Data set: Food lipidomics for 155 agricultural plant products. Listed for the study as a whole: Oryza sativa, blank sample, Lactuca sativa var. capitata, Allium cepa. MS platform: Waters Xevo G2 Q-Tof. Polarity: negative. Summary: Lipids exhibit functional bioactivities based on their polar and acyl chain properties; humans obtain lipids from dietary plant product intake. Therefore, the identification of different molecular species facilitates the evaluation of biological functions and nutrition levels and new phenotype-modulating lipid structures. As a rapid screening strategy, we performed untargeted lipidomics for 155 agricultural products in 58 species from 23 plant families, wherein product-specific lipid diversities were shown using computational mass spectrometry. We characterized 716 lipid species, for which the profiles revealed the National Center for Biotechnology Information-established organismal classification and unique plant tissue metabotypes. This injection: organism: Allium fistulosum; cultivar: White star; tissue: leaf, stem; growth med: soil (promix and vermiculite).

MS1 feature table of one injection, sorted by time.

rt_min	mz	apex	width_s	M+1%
9.00	245.9492	2.0e2	2	-
9.00	257.8192	2.0e2	3	-
9.01	696.4755	3.8e2	3	-
9.01	693.4505	3.6e2	1	-
9.02	162.8407	3.1e2	2	-
9.02	148.0508	1.9e2	3	-
9.02	123.0572	2.5e2	3	-
9.03	694.4370	2.0e2	1	-
9.03	102.9327	2.0e2	3	-
9.05	1031.8210	3.1e2	3	-
9.05	756.4444	2.1e2	4	-
9.05	696.4637	6.0e2	2	-
9.05	322.7164	4.2e2	5	-
9.05	320.7165	3.8e2	8	-
9.05	123.0537	3.6e2	3	-
9.05	162.8440	3.2e2	1	-
9.06	697.4893	4.5e2	2	70
9.06	101.9360	4.2e2	2	-
9.06	937.5602	2.6e2	2	-
9.06	938.5355	1.9e2	3	-
9.06	697.4709	6.7e2	2	-
9.06	693.4375	6.1e2	2	-
9.07	691.4457	6.1e2	2	-
9.07	120.0580	1.9e2	2	-
9.07	144.8836	6.6e2	2	-
9.08	107.0233	2.0e2	1	-
9.08	324.7105	1.9e2	3	-
9.08	219.8442	2.9e2	2	-
9.08	952.5110	2.0e2	3	-
9.08	255.8192	2.2e2	3	-
9.09	937.5418	4.8e2	2	-
9.10	221.8397	3.4e2	2	-
9.10	197.8114	4.5e2	2	-
9.10	939.5502	2.1e2	2	-
9.10	870.6204	2.1e2	3	-
9.11	127.0522	3.2e2	1	-
9.11	286.7546	2.1e2	3	-
9.11	199.8055	3.8e2	5	-
9.11	691.4266	3.0e2	2	-
9.11	261.8944	2.2e2	3	-
9.12	960.8329	3.5e2	1	-
9.12	187.9425	2.2e2	2	-
9.12	697.4838	5.0e2	2	43
9.13	144.8804	3.2e2	2	-
9.13	221.8448	2.9e2	2	-
9.13	937.5272	2.7e2	1	-
9.13	693.4539	6.1e2	5	-
9.13	224.8922	3.6e2	2	-
9.14	159.9704	6.4e2	2	-
9.14	231.9317	4.0e2	1	-
9.15	696.4688	6.2e2	1	-
9.16	219.8429	3.5e2	2	-
9.16	670.4582	3.5e2	1	-
9.16	692.4427	1.9e2	4	-
9.17	322.7214	3.6e2	3	-
9.17	670.4419	6.9e2	1	-
9.17	921.8589	2.2e2	2	-
9.18	189.8612	2.3e2	2	-
9.18	1005.8298	2.6e2	2	-
9.18	672.4715	4.4e2	4	-
9.18	159.9763	4.2e2	2	-
9.18	1006.8237	2.8e2	3	-
9.19	142.8841	5.8e2	2	-
9.19	693.4553	5.3e2	2	-
9.19	696.4736	5.6e2	3	-
9.19	673.4777	4.0e2	2	-
9.19	124.0472	3.8e2	3	-
9.19	148.0504	2.1e2	3	-
9.20	219.8481	4.4e2	3	-
9.20	793.4257	2.2e2	2	-
9.20	320.7147	3.9e2	4	-
9.21	134.0390	2.3e2	3	-
9.21	194.0816	2.2e2	3	-
9.21	299.2069	1.9e2	3	-
9.21	976.8067	7.8e2	2	31
9.21	144.8795	3.8e2	4	-
9.21	102.9323	2.6e2	2	-
9.21	691.4362	3.3e2	3	-
9.22	110.0390	2.0e2	2	-
9.22	697.4889	5.9e2	3	-
9.22	699.4861	3.0e2	2	-
9.22	139.0514	2.3e2	2	-
9.23	937.5486	2.5e2	2	-
9.23	101.9337	3.0e2	3	-
9.23	199.8065	3.3e2	3	-
9.25	696.4662	5.8e2	2	-
9.25	952.5017	3.2e2	2	-
9.25	257.8168	3.4e2	3	-
9.26	219.8451	5.4e2	4	-
9.26	195.8108	7.4e2	6	-
9.26	430.6234	5.2e2	2	-
9.26	187.9436	4.0e2	1	-
9.26	123.0582	2.6e2	4	-
9.27	144.9221	3.5e2	2	-
9.27	148.0529	2.9e2	2	-
9.27	112.9996	2.4e2	2	-
9.27	127.0516	3.2e2	1	-
9.27	939.5417	2.5e2	2	-
9.28	182.8397	2.1e2	2	-
9.28	691.4398	5.0e2	2	-
9.28	102.9298	3.2e2	2	-
9.29	976.8236	7.5e2	3	-
9.29	693.4463	6.2e2	5	-
9.29	673.4881	3.3e2	2	-
9.29	182.8356	2.0e2	2	-
9.29	120.0585	1.9e2	1	-
9.30	200.8569	2.3e2	1	-
9.30	123.0558	5.5e2	2	-
9.30	124.0515	2.3e2	2	-
9.30	221.8412	4.5e2	1	-
9.30	157.9323	2.1e2	3	-
9.31	197.8092	7.9e2	7	-
9.31	672.4774	7.0e2	2	-
9.31	219.8449	8.4e2	2	-
9.31	101.9378	2.3e2	1	-
9.32	195.8117	5.5e2	7	-
9.32	142.8808	3.2e2	2	-
9.32	139.0092	2.1e2	3	-
9.33	696.4722	6.6e2	3	-
9.33	110.0466	2.4e2	3	-
9.33	137.0367	2.2e2	1	-
9.33	187.9448	2.9e2	4	-
9.33	973.7951	2.7e2	3	-
9.33	199.8047	5.0e2	4	-
9.33	694.4492	4.9e2	5	-
9.33	162.8421	3.6e2	2	-
9.34	697.4800	4.7e2	4	-
9.34	124.0503	2.1e2	2	-
9.35	827.5485	4.6e2	2	-
9.35	691.4444	3.1e2	3	60
9.35	199.8075	2.9e2	2	-
9.35	106.0477	2.4e2	4	-
9.35	136.0534	2.2e2	4	-
9.36	696.4633	3.1e2	3	-
9.36	698.4842	2.1e2	3	-
9.36	106.0411	3.6e2	2	-
9.36	870.6313	2.4e2	2	-
9.37	670.4618	4.8e2	2	-
9.37	975.8250	3.9e2	2	-
9.37	937.5333	3.5e2	3	-
9.37	144.8845	4.3e2	5	-
9.37	320.7153	3.6e2	3	-
9.38	224.8950	2.4e2	2	-
9.38	802.5699	2.2e2	2	-
9.38	182.8398	2.8e2	3	-
9.38	219.8485	4.4e2	3	-
9.38	769.4232	2.4e2	1	-
9.38	136.0464	1.9e2	2	-
9.39	144.8819	6.8e2	3	-
9.39	670.4505	3.4e2	2	-
9.39	123.0559	2.8e2	4	-
9.40	697.4907	3.6e2	6	-
9.40	136.0513	3.0e2	1	-
9.40	320.7202	2.9e2	2	-
9.41	142.8782	2.8e2	2	-
9.41	127.0531	2.2e2	3	-
9.42	142.8839	3.5e2	5	-
9.42	673.4714	2.2e2	3	-
9.42	693.4528	5.6e2	7	26
9.43	939.5282	2.2e2	3	-
9.43	698.4761	2.0e2	2	-
9.43	697.4620	5.4e2	2	-
9.43	110.0387	2.7e2	1	-
9.44	197.8119	8.0e2	3	-
9.44	672.4800	3.5e2	2	52
9.44	124.0525	2.7e2	4	-
9.44	199.8072	5.0e2	1	-
9.44	320.7148	3.5e2	3	-
9.44	106.0397	2.5e2	4	-
9.45	322.7155	3.5e2	3	-
9.45	485.2808	2.2e2	3	-
9.46	197.8080	5.8e2	5	-
9.46	195.8090	4.8e2	2	-
9.46	320.7202	4.6e2	1	-
9.46	182.8374	2.4e2	3	-
9.47	324.7183	3.5e2	2	-
9.47	127.0476	2.4e2	4	-
9.47	769.4346	2.0e2	2	-
9.48	144.8825	6.2e2	5	-
9.48	231.9337	2.9e2	2	-
9.48	157.9313	2.6e2	3	-
9.48	127.0537	2.4e2	1	-
9.48	221.8433	5.0e2	2	-
9.48	672.4669	4.8e2	2	-
9.48	670.4490	4.2e2	2	-
9.49	320.7143	3.7e2	2	-
9.50	697.4892	5.6e2	3	-
9.50	199.8015	5.0e2	1	-
9.50	123.0552	2.7e2	3	-
9.51	951.5292	2.4e2	2	-
9.52	670.4577	4.2e2	2	-
9.52	204.9408	3.0e2	2	-
9.53	938.5320	6.0e2	3	-
9.53	219.8460	3.8e2	3	-
9.54	691.4285	4.2e2	1	-
9.54	162.8399	2.7e2	2	-
9.54	160.8931	2.6e2	1	-
9.54	953.5097	2.5e2	2	-
9.55	694.4643	5.6e2	2	-
9.56	673.4772	2.7e2	4	-
9.56	174.9576	5.0e2	1	-
9.56	123.0537	2.8e2	2	-
9.57	795.4572	3.4e2	2	-
9.57	693.4531	6.6e2	3	-
9.57	160.8412	2.6e2	1	-
9.57	757.4423	2.2e2	2	-
9.58	322.7160	5.4e2	4	-
9.58	691.4277	4.8e2	2	-
9.58	182.8394	2.2e2	2	-
9.58	324.7148	2.0e2	6	-
9.58	318.7188	2.9e2	4	-
9.58	106.0395	2.0e2	3	-
9.59	695.4687	6.9e2	4	52
9.59	485.2822	4.8e2	2	-
9.59	320.7165	3.6e2	3	-
9.60	197.8090	5.8e2	4	-
9.60	670.4564	4.8e2	4	-
9.60	136.0551	1.9e2	2	-
9.61	150.0663	1.9e2	3	-
9.61	696.4765	5.4e2	2	-
9.61	952.5148	3.5e2	3	-
9.61	698.4829	2.8e2	1	54
9.62	320.7214	3.8e2	2	-
9.62	937.5376	7.4e2	2	-
9.62	106.0442	3.5e2	2	-
9.62	221.8395	3.3e2	4	-
9.62	281.9206	2.0e2	2	-
9.63	144.8786	5.0e2	2	-
9.63	134.0375	3.2e2	1	-
9.63	428.6266	5.9e2	2	-
9.63	197.8063	5.3e2	2	-
9.64	182.8358	4.7e2	3	-
9.64	125.0353	4.7e2	1	-
9.64	123.0544	1.9e2	3	-
9.64	136.0501	2.2e2	1	-
9.65	322.7198	4.6e2	2	-
9.65	138.0204	2.0e2	2	-
9.65	101.9339	2.9e2	1	-
9.65	136.0540	2.2e2	2	-
9.65	255.8263	2.1e2	3	-
9.65	137.0128	2.0e2	3	-
9.65	137.0354	2.4e2	2	-
9.66	197.8104	6.1e2	4	-
9.66	320.7165	4.4e2	2	-
9.67	693.4425	3.2e2	2	-
9.67	106.0431	2.3e2	1	-
9.68	199.7980	2.6e2	2	-
9.68	195.8104	6.0e2	3	-
9.68	691.4371	4.8e2	4	-
9.68	669.4474	8.0e2	2	-
9.68	1004.8437	3.6e2	6	-
9.68	485.2878	2.9e2	2	-
9.69	696.4664	5.5e2	1	-
9.70	672.4656	4.9e2	2	-
9.70	938.5304	3.6e2	2	-
9.70	106.0396	3.2e2	2	-
9.71	692.4543	2.0e2	2	-
9.71	322.7164	4.9e2	4	-
9.71	758.4709	2.6e2	2	-
9.72	162.8373	1.9e2	2	-
9.73	938.5418	2.8e2	1	-
9.73	756.4369	2.1e2	2	-
9.73	255.8270	2.6e2	1	-
9.74	197.8085	4.8e2	6	-
9.74	187.9417	3.0e2	9	-
9.74	951.5132	2.2e2	2	-
9.74	696.4640	4.2e2	3	-
9.74	320.7106	2.7e2	2	-
9.75	322.7222	4.1e2	2	-
9.75	691.4464	3.4e2	2	-
9.75	672.4515	2.0e2	3	-
9.75	1002.8440	6.1e2	3	-
9.76	1002.8319	5.8e2	3	-
9.76	101.9335	2.8e2	2	-
9.76	324.7138	2.0e2	3	-
9.76	127.0534	1.9e2	3	-
9.77	199.8074	3.1e2	3	-
9.77	952.5109	3.0e2	2	-
9.77	136.0527	2.6e2	3	-
9.77	195.8091	6.4e2	1	-
9.77	670.4648	3.8e2	3	-
9.77	142.8817	3.6e2	3	-
9.78	221.8383	3.3e2	2	-
9.78	110.0356	1.9e2	1	-
9.78	696.4711	5.2e2	3	-
9.78	694.4571	2.7e2	2	-
9.78	106.0441	2.2e2	2	-
9.78	951.5098	2.2e2	3	-
9.78	182.8370	2.1e2	2	-
9.79	134.0351	3.2e2	2	-
9.79	937.5243	2.9e2	3	94
9.79	142.8851	2.8e2	1	-
9.79	187.9443	2.2e2	2	-
9.80	144.8840	5.8e2	2	-
9.80	691.4264	2.9e2	2	-
9.80	697.4903	2.7e2	2	-
9.80	670.4545	7.0e2	7	-
9.80	1002.8312	3.1e2	2	-
9.82	693.4516	5.4e2	5	-
9.82	672.4747	5.6e2	2	-
9.82	320.7150	3.6e2	4	-
9.82	182.8391	2.8e2	2	-
9.83	142.8818	5.4e2	2	-
9.83	136.0527	2.0e2	1	-
9.83	318.7224	2.0e2	2	-
9.83	199.8070	2.8e2	3	-
9.83	123.0538	2.7e2	2	-
9.84	672.4681	4.9e2	2	-
9.84	144.8794	3.5e2	2	-
9.85	769.4052	2.7e2	2	-
9.85	139.0076	2.1e2	2	-
9.85	160.8437	1.9e2	3	-
9.85	257.8178	2.0e2	2	-
9.85	322.7126	5.6e2	1	-
9.85	124.0504	2.9e2	3	-
9.86	162.8363	5.4e2	3	-
9.86	159.9753	2.0e2	1	-
9.87	195.8101	6.4e2	1	-
9.87	138.0219	3.9e2	2	-
9.87	219.8484	2.8e2	2	-
9.88	691.4412	3.1e2	3	-
9.88	110.0446	1.9e2	2	-
9.88	324.7183	3.7e2	1	-
9.88	673.4659	2.0e2	2	-
9.89	199.8065	2.4e2	2	-
9.89	793.4373	2.0e2	4	-
9.89	767.4252	2.1e2	2	-
9.90	195.8068	5.7e2	3	-
9.90	937.5295	2.8e2	4	-
9.90	148.0521	2.0e2	3	-
9.91	187.9399	4.3e2	4	-
9.91	952.5352	2.0e2	2	-
9.91	144.8832	3.7e2	4	-
9.91	696.4773	3.3e2	3	-
9.91	134.0341	2.5e2	2	-
9.91	182.8372	2.2e2	2	-
9.92	320.7147	3.4e2	2	-
9.92	124.0521	2.9e2	2	-
9.92	221.8464	3.2e2	4	-
9.93	670.4649	3.3e2	2	-
9.93	123.0562	3.0e2	4	-
9.93	937.5495	2.6e2	1	-
9.93	697.4787	4.9e2	4	-
9.93	197.8101	4.4e2	6	-
9.93	106.0375	2.4e2	3	-
9.94	101.9330	3.2e2	2	-
9.94	938.5540	2.7e2	3	66
9.94	136.0496	2.4e2	2	-
9.95	199.8060	4.6e2	3	-
9.95	124.0499	3.6e2	2	-
9.95	937.5261	3.2e2	2	-
9.95	134.0351	2.3e2	2	-
9.96	670.4456	4.6e2	2	-
9.96	318.7162	2.8e2	2	-
9.96	144.8794	4.1e2	1	-
9.97	695.4698	8.2e2	3	-
9.97	231.9294	2.8e2	3	-
9.97	320.7195	5.3e2	2	-
9.97	102.9316	2.8e2	1	-
9.97	197.8047	5.4e2	1	-
9.97	937.5349	2.9e2	4	-
9.97	123.0518	2.4e2	2	-
9.97	142.8831	2.3e2	2	-
9.98	691.4276	3.5e2	2	-
9.98	154.0589	2.4e2	1	-
9.98	144.8811	4.5e2	6	-
9.99	187.9442	2.6e2	2	-
10.00	485.2748	2.4e2	2	-
10.00	148.0560	3.4e2	2	-
10.00	673.4788	3.3e2	2	-
10.00	137.0104	2.7e2	2	-
10.01	691.4287	4.4e2	2	-
10.01	123.0561	3.0e2	1	-
10.02	142.8825	3.0e2	2	-
10.02	219.8442	4.5e2	5	-
10.03	697.4787	4.4e2	3	-
10.03	951.5116	4.9e2	2	35
10.04	158.9716	8.3e2	4	-
10.04	106.0366	3.8e2	2	-
10.04	110.0426	2.1e2	3	-
10.04	318.7161	2.0e2	3	-
10.04	130.0396	1.9e2	3	-
10.04	101.9308	3.2e2	1	-
10.05	739.4493	5.2e2	2	-
10.05	937.5524	4.1e2	1	-
10.05	732.4530	2.5e2	3	-
10.05	124.0514	3.8e2	2	-
10.05	288.7618	3.1e2	2	-
10.06	672.4781	4.2e2	2	-
10.06	195.8093	3.5e2	4	-
10.06	257.8211	2.6e2	1	-
10.06	696.4773	7.6e2	3	-
10.06	694.4528	3.9e2	4	-
10.07	109.0369	6.3e2	5	-
10.07	693.4522	4.9e2	1	-
10.07	670.4560	5.1e2	2	-
10.07	195.8130	2.9e2	4	-
10.08	187.9400	5.2e2	1	-
10.08	226.8971	4.8e2	1	-
10.09	938.5440	4.0e2	3	-
